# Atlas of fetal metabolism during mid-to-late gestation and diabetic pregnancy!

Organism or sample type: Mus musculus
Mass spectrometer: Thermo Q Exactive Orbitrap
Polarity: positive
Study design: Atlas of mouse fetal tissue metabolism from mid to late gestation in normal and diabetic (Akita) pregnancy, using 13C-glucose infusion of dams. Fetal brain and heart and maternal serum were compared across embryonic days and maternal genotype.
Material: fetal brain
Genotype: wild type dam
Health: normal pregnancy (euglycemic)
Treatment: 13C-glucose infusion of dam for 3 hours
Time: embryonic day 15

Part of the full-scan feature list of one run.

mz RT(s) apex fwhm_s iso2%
197.0933 130 8.2e4 28 -
359.3147 130 6.8e4 34 -
162.1122 130 5.2e4 35 -
180.0652 130 4.4e4 19 -
391.2832 130 4.0e4 140 -
354.2840 130 3.5e4 38 -
189.1311 130 3.5e4 47 -
174.0217 133 1.6e5 41 -
151.0963 133 1.2e5 28 -
168.1227 133 9.3e4 25 -
156.1017 133 7.0e4 73 -
100.0760 133 5.9e4 41 -
173.1282 136 2.0e5 25 -
208.1541 136 1.7e5 38 -
212.0634 136 5.2e4 22 -
134.0810 136 4.2e4 35 -
154.9899 136 4.0e4 44 -
810.5299 136 2.9e4 16 -
464.1436 136 2.6e4 44 -
234.1332 139 1.0e5 73 -
579.3676 139 5.2e4 25 -
784.3841 139 4.5e4 15 -
301.1060 139 4.0e4 22 -
132.1018 139 4.0e4 44 -
230.1019 139 2.7e4 31 -
233.1493 139 2.4e4 35 -
402.0696 139 2.4e4 19 -
86.0605 142 8.3e4 85 -
401.2466 142 3.1e4 130 -
143.0813 142 2.9e4 85 -
831.5702 142 2.2e4 16 -
509.1832 146 9.2e4 34 -
207.1237 146 4.2e4 108 -
168.0686 146 3.8e4 140 -
83.0608 146 2.7e4 57 -
176.0373 149 8.5e4 44 -
127.0502 149 7.6e4 32 -
243.0970 149 6.1e4 32 -
214.2524 149 2.9e4 25 -
146.9801 152 1.9e5 35 -
160.0966 152 1.1e5 108 -
404.3262 152 8.7e4 13 -
123.0193 152 8.1e4 25 -
159.1126 152 6.4e4 89 -
123.0697 152 5.8e4 19 -
150.0581 152 5.6e4 35 -
161.0919 152 5.4e4 38 -
609.3433 152 3.6e4 16 -
124.0524 155 3.8e4 22 -
222.0790 155 2.3e4 54 -
177.0656 155 2.2e4 13 -
141.0908 155 1.8e4 89 -
212.0600 158 7.5e4 41 -
123.0403 158 7.3e4 19 -
102.0553 158 5.2e4 32 -
170.0922 158 3.8e4 35 -
286.0231 158 2.0e4 25 -
380.0861 161 9.5e4 53 -
123.0924 161 4.3e4 19 -
154.0495 161 4.0e4 32 -
244.9970 161 3.2e4 38 -
316.1610 165 2.9e4 140 -
235.1171 165 2.8e4 118 -
124.0968 165 1.9e4 67 -
250.0504 168 1.7e5 92 -
262.0235 168 1.3e5 41 -
147.0762 168 5.3e4 28 -
445.1639 168 3.9e4 79 -
186.1235 168 1.6e4 32 -
104.0726 168 1.4e4 83 -
247.1284 168 1.2e4 19 -
271.0741 171 7.3e4 38 -
297.1437 171 6.2e4 70 -
128.9534 171 2.7e4 70 -
256.0585 171 2.5e4 73 -
279.1335 171 2.5e4 48 -
274.1753 171 2.1e4 130 -
115.0503 171 2.1e4 22 -
638.3348 171 1.5e4 22 -
212.0650 171 1.4e4 19 -
164.0373 174 7.4e4 41 -
212.1046 174 7.1e4 146 -
219.1335 174 6.0e4 41 -
189.1231 174 5.1e4 64 -
209.0685 174 4.5e4 60 -
260.1600 174 3.0e4 45 -
204.0324 174 2.9e4 25 -
232.1661 174 2.5e4 35 -
104.0427 174 1.7e4 114 -
151.0864 174 1.4e4 80 -
224.1276 174 1.4e4 41 -
286.1026 177 1.5e5 35 -
169.0605 177 5.8e4 48 -
219.0182 177 5.1e4 38 -
304.2991 177 3.9e4 48 -
266.1382 177 2.1e4 25 -
308.0845 177 1.8e4 26 -
316.1496 177 1.8e4 19 -
144.9272 177 1.2e4 29 -
154.0607 180 4.9e4 41 -
229.0816 180 3.1e4 29 -
224.0912 180 2.6e4 48 -
173.0805 180 2.4e4 121 -
232.1907 180 2.4e4 41 -
254.1017 180 1.8e4 35 -
118.1227 180 1.7e4 29 -
655.3336 180 1.4e4 16 -
438.3775 180 1.4e4 19 -
145.0969 180 1.3e4 29 -
325.1428 180 1.2e4 89 -
212.1486 180 1.2e4 25 -
220.2057 184 6.6e4 13 -
148.1329 184 6.4e4 38 -
240.1015 184 4.8e4 38 -
168.1017 184 4.2e4 41 -
377.1446 184 3.0e4 38 -
462.1505 184 2.7e4 25 -
518.3385 184 2.3e4 26 -
85.0281 184 1.9e4 51 -
311.1262 184 1.8e4 44 -
117.0547 184 1.7e4 19 -
221.0149 184 1.6e4 35 -
252.0479 184 1.4e4 32 -
309.3255 187 1.5e5 54 -
312.1294 187 1.3e5 38 -
282.2950 187 5.1e4 35 -
150.0547 187 4.5e4 32 -
451.1631 187 2.4e4 25 -
305.0851 187 1.9e4 41 -
170.0809 187 1.9e4 57 -
283.1030 190 2.1e5 38 -
151.0612 190 1.1e5 38 -
276.1799 190 9.7e4 83 -
453.1866 190 7.1e4 41 -
206.0479 190 6.3e4 86 -
206.0806 190 6.2e4 35 -
178.0530 190 6.1e4 54 -
282.2258 190 3.6e4 22 -
232.1420 190 2.9e4 44 -
232.1163 190 2.3e4 41 -
236.1124 190 2.0e4 73 -
220.0919 190 1.8e4 22 -
257.1683 190 1.4e4 99 -
282.3420 190 1.4e4 13 -
274.1644 190 1.3e4 41 -
231.1156 190 1.3e4 32 -
202.1070 193 2.1e5 54 -
246.1138 193 1.0e5 45 -
217.1180 193 5.3e4 60 -
324.1839 193 3.1e4 51 -
180.0871 193 2.1e4 54 -
332.1846 193 2.1e4 127 -
194.1383 193 1.6e4 22 -
452.3208 193 1.2e4 29 -
220.0342 196 5.8e4 19 -
220.1319 196 3.8e4 54 -
282.3272 196 3.4e4 19 -
264.0813 196 2.7e4 38 -
220.0865 196 2.6e4 19 -
212.1359 196 2.4e4 108 -
232.2464 196 2.4e4 38 -
220.0996 196 2.1e4 45 -
223.0958 196 1.9e4 86 -
104.0990 196 1.2e4 32 -
258.0732 199 1.3e5 38 -
220.1087 199 1.1e5 45 -
220.1511 199 8.5e4 45 -
150.1122 199 7.8e4 41 -
324.0907 199 7.3e4 51 -
113.0347 199 5.0e4 44 -
221.1151 199 4.9e4 48 -
165.0860 199 4.8e4 44 -
390.2225 199 3.4e4 44 -
220.1612 199 2.9e4 41 -
346.0726 199 2.7e4 38 -
173.0919 199 1.5e4 60 -
273.1439 199 1.4e4 38 -
396.9152 199 1.3e4 38 -
99.0556 199 1.1e4 35 -
461.2094 203 8.4e4 35 -
479.1909 203 4.3e4 38 -
329.0041 203 3.2e4 168 -
261.0280 203 3.0e4 48 -
98.0233 203 2.2e4 41 -
434.0377 203 2.0e4 83 -
134.0599 203 1.9e4 13 -
191.1024 203 1.8e4 25 -
231.1430 203 1.8e4 105 -
277.1833 203 1.6e4 67 -
391.9596 203 1.5e4 38 -
81.0452 203 1.4e4 63 -
156.9982 203 1.1e4 13 -
191.0482 203 1.1e4 22 -
394.0456 203 1.0e4 22 -
220.0299 206 1.4e5 19 -
220.1064 206 1.1e5 48 -
217.0819 206 3.9e4 51 -
220.0744 206 2.6e4 35 -
203.1105 206 2.3e4 54 -
175.1075 206 1.9e4 67 -
